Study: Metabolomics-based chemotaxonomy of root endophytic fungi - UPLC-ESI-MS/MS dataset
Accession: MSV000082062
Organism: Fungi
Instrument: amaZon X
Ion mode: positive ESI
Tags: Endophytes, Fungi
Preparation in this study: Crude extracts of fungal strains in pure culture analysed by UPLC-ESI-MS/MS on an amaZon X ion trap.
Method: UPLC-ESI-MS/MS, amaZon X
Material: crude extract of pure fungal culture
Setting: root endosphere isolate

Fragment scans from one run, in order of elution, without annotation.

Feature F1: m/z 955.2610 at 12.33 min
455.0854[53]
473.0257[94]
474.1193[33]
682.3500[190]
683.3309[94]
684.3385[36]
700.3786[122]
909.5707[1000]
910.4813[451]
911.4755[119]

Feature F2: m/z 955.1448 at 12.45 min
455.1378[44]
473.0789[105]
654.3777[39]
682.3193[250]
683.3498[95]
700.3459[102]
701.3541[50]
909.5659[1000]
910.4401[435]
911.3997[50]

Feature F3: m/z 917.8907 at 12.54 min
563.2097[859]
564.1952[188]
577.2266[233]
581.2466[262]
637.5231[223]
690.3566[565]
691.4084[369]
708.3757[159]
718.3262[739]
719.4151[171]
790.4514[1000]
791.4228[366]
871.3555[714]
872.3693[451]

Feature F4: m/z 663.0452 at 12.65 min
380.1134[1000]
381.1333[279]
495.1293[55]
496.1612[43]
501.1239[40]
519.1721[42]
551.0930[139]
551.2707[94]
552.2282[45]
582.1804[51]
607.2592[69]
620.4113[43]
645.2612[83]
646.2653[46]

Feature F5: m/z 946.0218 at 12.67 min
577.2407[595]
578.2307[243]
591.2803[893]
592.2753[422]
593.2090[397]
594.2816[146]
595.2008[176]
609.3275[361]
610.2985[143]
718.4108[281]
804.4871[145]
818.4883[1000]
819.5092[504]
820.4244[365]

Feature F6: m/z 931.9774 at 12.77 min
349.9838[103]
368.0280[89]
477.1078[94]
495.0976[110]
577.2103[986]
578.2143[438]
579.2751[110]
595.2532[547]
596.2171[166]
704.3985[282]
705.3685[183]
804.4403[1000]
805.4177[483]
806.4536[112]

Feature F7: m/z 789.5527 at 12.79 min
383.0354[259]
385.0850[713]
531.2023[353]
563.1671[262]
565.2666[271]
607.2830[260]
619.2477[682]
620.3438[264]
705.3829[350]
706.3239[313]
707.3035[229]
771.3742[1000]
772.4901[704]
773.3651[723]

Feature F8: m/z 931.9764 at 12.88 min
477.1136[63]
495.1079[73]
577.2504[1000]
578.2180[360]
579.1836[61]
595.2858[328]
596.2401[141]
704.3718[263]
705.3101[109]
722.3268[58]
804.4445[755]
805.4637[351]
806.4824[81]
913.4210[66]

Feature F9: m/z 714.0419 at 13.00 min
365.0537[62]
417.0573[75]
433.1044[1000]
434.1232[207]
589.1744[102]
607.5529[56]
610.2405[61]
634.3242[65]
634.6516[67]
652.2909[105]
670.2651[69]
671.1791[50]
694.7947[70]
696.5315[51]

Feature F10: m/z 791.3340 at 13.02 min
384.9559[843]
386.9946[595]
607.2667[662]
619.3478[577]
621.3806[1000]
705.3311[427]
707.2919[623]
708.3725[472]
709.2748[480]
746.2037[412]
771.3752[797]
772.3401[426]
773.3832[949]
774.4702[822]

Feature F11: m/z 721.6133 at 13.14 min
309.9565[580]
397.0947[246]
519.2022[444]
520.2188[383]
537.2360[1000]
538.2379[273]
605.2869[536]
637.2634[345]
639.1010[298]
640.1713[253]
689.3319[723]
690.3063[293]
690.5096[244]
693.3934[288]

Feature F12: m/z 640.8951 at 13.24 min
244.9907[98]
252.1472[116]
255.1781[100]
283.1617[1000]
284.0267[203]
284.1984[249]
285.0219[125]
415.0534[260]
459.0354[126]
517.2405[119]
578.2158[107]
622.5840[91]
623.4230[171]
639.2405[150]

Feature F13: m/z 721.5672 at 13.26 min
309.9812[312]
310.9851[168]
441.2407[164]
449.0847[211]
537.1393[1000]
542.1480[163]
559.2961[188]
605.2089[166]
620.2757[206]
637.2513[266]
689.2804[794]
690.2974[302]
694.4282[167]
703.3016[170]

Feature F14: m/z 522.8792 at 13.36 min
268.2099[46]
270.2022[859]
271.3139[173]
272.0185[34]
296.1776[41]
298.2405[1000]
299.2153[186]

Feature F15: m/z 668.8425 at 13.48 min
217.0529[48]
270.9907[49]
283.1479[505]
284.0988[135]
311.1150[1000]
312.1108[150]
426.1156[51]
474.2098[59]
623.3597[83]
624.6490[61]
649.4902[54]
650.8682[54]
651.5489[42]
651.7762[48]

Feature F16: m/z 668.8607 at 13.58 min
283.2390[270]
311.1355[1000]
340.2094[72]
363.8984[97]
383.9907[147]
403.0222[110]
411.2026[102]
443.9591[148]
471.0844[80]
599.1779[152]
622.1472[112]
624.2256[212]
633.3354[99]
649.2096[102]

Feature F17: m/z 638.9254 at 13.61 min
276.9975[239]
283.1644[1000]
284.8423[251]
311.1417[661]
380.0844[441]
401.0529[219]
427.0216[285]
495.1464[238]
531.1158[250]
538.2407[463]
539.1564[271]
554.5239[521]
566.8971[370]
620.2407[242]

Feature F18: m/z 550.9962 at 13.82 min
212.0826[44]
226.2703[31]
251.0531[130]
297.1140[33]
298.1866[1000]
299.1394[172]
312.8388[211]
326.0221[69]
327.0220[139]
420.1784[146]
467.1170[96]
479.2215[86]

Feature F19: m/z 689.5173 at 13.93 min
244.0529[696]
431.9283[333]
433.0531[638]
438.0843[1000]
463.0095[304]
468.1284[596]
477.3976[610]
505.1153[402]
534.3029[407]
538.3969[344]
589.1783[346]
645.5257[500]
654.5840[361]
669.6727[664]

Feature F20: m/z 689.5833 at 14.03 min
293.8972[379]
311.8967[372]
349.8969[384]
503.0884[424]
518.2405[382]
519.1292[738]
521.1329[1000]
574.3972[451]
628.4141[371]
644.2090[343]
645.2718[498]
653.5220[388]
657.5225[381]
671.4899[528]

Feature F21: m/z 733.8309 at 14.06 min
280.2720[527]
357.1782[570]
477.1168[825]
481.0865[1000]
545.2722[755]
551.2404[634]
614.4598[482]
650.4415[560]
652.3649[920]
653.4314[525]
654.2753[668]
662.4286[528]
672.5233[580]
696.4281[468]

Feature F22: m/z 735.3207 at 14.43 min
385.1096[312]
386.1074[59]
501.1739[860]
502.1829[331]
503.1643[77]
517.3002[58]
518.3303[55]
519.1962[568]
520.1711[214]
652.6426[84]
653.2802[1000]
654.3058[392]
655.3281[80]
733.4739[65]

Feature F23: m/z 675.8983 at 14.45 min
284.9328[174]
388.9186[737]
389.9246[239]
418.9409[438]
419.9180[124]
420.8231[130]
541.1248[1000]
542.2671[228]
555.2618[148]
556.4884[102]
628.8967[130]
645.2186[130]
657.3184[366]
658.2407[105]

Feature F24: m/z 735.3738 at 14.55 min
254.9907[206]
270.9278[194]
377.2096[320]
449.9286[231]
464.2726[163]
472.2404[291]
479.3964[155]
520.0863[441]
633.3654[242]
636.1538[566]
654.3340[1000]
661.4493[219]
716.3977[250]
733.6566[807]

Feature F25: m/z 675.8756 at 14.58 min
227.1781[337]
310.9590[392]
391.0243[1000]
419.0548[463]
453.2726[468]
463.0536[617]
503.2715[332]
541.1548[329]
545.3348[428]
584.4602[354]
593.1758[936]
594.8975[880]
607.4203[619]
630.4682[719]

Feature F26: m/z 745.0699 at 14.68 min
607.2810[74]
663.3696[1000]
664.3690[440]
665.3767[91]
675.3589[209]
676.2891[63]
698.9906[32]

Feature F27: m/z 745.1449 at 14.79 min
551.2114[32]
607.3177[127]
608.3280[48]
663.3885[1000]
664.3510[610]
665.3616[109]

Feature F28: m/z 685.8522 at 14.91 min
445.0220[492]
464.1779[257]
485.1776[459]
585.5536[521]
599.0839[416]
607.1465[418]
615.2396[227]
629.2731[420]
639.4608[286]
640.3035[289]
641.2417[1000]
641.6534[337]
656.4576[233]
667.4903[693]

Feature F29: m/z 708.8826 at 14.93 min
607.2859[253]
608.3117[186]
609.2937[35]
663.3832[1000]
664.3663[450]

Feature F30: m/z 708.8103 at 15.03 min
296.0106[31]
551.1262[42]
607.2096[191]
607.3728[48]
608.2871[140]
609.3325[36]
662.9909[46]
663.3332[1000]
664.3219[476]
664.9960[31]
665.3306[67]

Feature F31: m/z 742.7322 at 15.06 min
383.1107[31]
487.1444[32]
607.3298[106]
608.3307[97]
663.3815[1000]
664.3884[467]
665.3922[67]

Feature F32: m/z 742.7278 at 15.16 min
552.1469[34]
607.2922[135]
608.3330[121]
663.3427[1000]
664.3712[322]
665.3612[42]

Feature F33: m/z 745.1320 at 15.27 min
463.1373[99]
494.2717[122]
545.3655[97]
607.2446[165]
661.4282[70]
663.2584[204]
663.5713[147]
663.9064[60]
664.3347[1000]
665.3836[333]
700.2095[76]
716.3663[123]
727.2770[130]
743.4387[95]

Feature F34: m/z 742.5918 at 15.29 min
355.9594[33]
447.8983[32]
462.1476[39]
562.4015[40]
607.3309[143]
608.1146[95]
608.3303[39]
661.4290[41]
663.3301[1000]
663.7805[84]
664.3710[431]
665.1733[44]
695.1790[52]
705.4905[37]

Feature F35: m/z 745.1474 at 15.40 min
366.2087[53]
479.3031[81]
551.1169[221]
585.2714[61]
591.2410[76]
605.3030[159]
608.3636[103]
619.3849[76]
663.3137[135]
664.3663[1000]
665.3036[80]
697.5202[95]
698.3737[106]
743.5347[125]

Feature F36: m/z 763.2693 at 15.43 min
413.1149[277]
414.1642[74]
529.2573[1000]
530.2437[345]
531.1354[93]
545.2312[98]
547.2026[542]
547.9918[120]
548.2380[180]
663.3197[76]
680.6959[113]
681.3962[933]
682.3672[579]
683.3535[109]

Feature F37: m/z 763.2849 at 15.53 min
390.1468[415]
413.0222[693]
415.3342[374]
529.3642[410]
530.2267[449]
547.2313[613]
548.2214[708]
665.3037[302]
681.2448[699]
682.2260[1000]
682.4503[338]
684.4169[353]
747.4603[276]
761.5419[317]

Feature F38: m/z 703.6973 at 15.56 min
225.0531[880]
284.8351[686]
297.1501[438]
315.1475[880]
315.9592[542]
352.8341[461]
406.3037[440]
418.9229[1000]
451.3295[978]
466.3659[554]
576.2092[598]
607.2719[721]
615.3970[459]
702.1473[482]

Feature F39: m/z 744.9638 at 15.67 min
319.0216[77]
459.2092[116]
463.0537[81]
481.2094[118]
503.9597[78]
581.1150[69]
587.4924[228]
661.3254[81]
663.2887[250]
664.3770[1000]
665.2764[155]
667.4606[143]
676.3048[123]
736.7404[84]

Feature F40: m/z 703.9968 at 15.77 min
262.9423[144]
390.9280[55]
418.9315[500]
419.9800[50]
525.2274[61]
559.7104[44]
569.2676[1000]
570.1500[152]
570.2885[62]
571.3379[113]
578.2722[41]
621.3677[55]
623.3195[137]
685.3811[104]

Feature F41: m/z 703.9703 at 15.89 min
262.9585[1000]
271.0677[376]
283.1778[146]
401.0529[286]
418.9483[539]
435.1790[127]
503.2409[262]
569.2753[929]
570.2156[148]
614.4010[115]
623.5236[280]
626.4281[185]
644.3661[504]
702.3982[444]

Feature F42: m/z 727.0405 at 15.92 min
276.1828[71]
317.0221[151]
498.1871[111]
529.2097[89]
543.1633[83]
544.2155[96]
545.2231[71]
561.3036[202]
583.1466[77]
663.0875[111]
681.3771[1000]
682.4299[561]
693.4781[82]
725.4561[126]

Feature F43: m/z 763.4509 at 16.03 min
343.9599[867]
447.2097[682]
481.0532[1000]
483.0842[645]
533.3978[905]
607.2108[810]
664.0546[768]
670.3346[994]
682.4169[869]
684.4439[855]
703.6474[861]
717.6470[856]
719.4460[986]
728.6171[587]

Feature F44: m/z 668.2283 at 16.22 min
586.2946[435]
587.3188[1000]
588.3600[183]
625.3350[42]
650.4604[48]

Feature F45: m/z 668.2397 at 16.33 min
224.0530[166]
332.8345[216]
411.9908[161]
457.0876[353]
540.1470[245]
582.2594[427]
586.3536[760]
587.2386[1000]
587.4646[186]
588.3342[275]
599.5847[149]
648.3803[293]
650.4612[161]
666.5547[233]
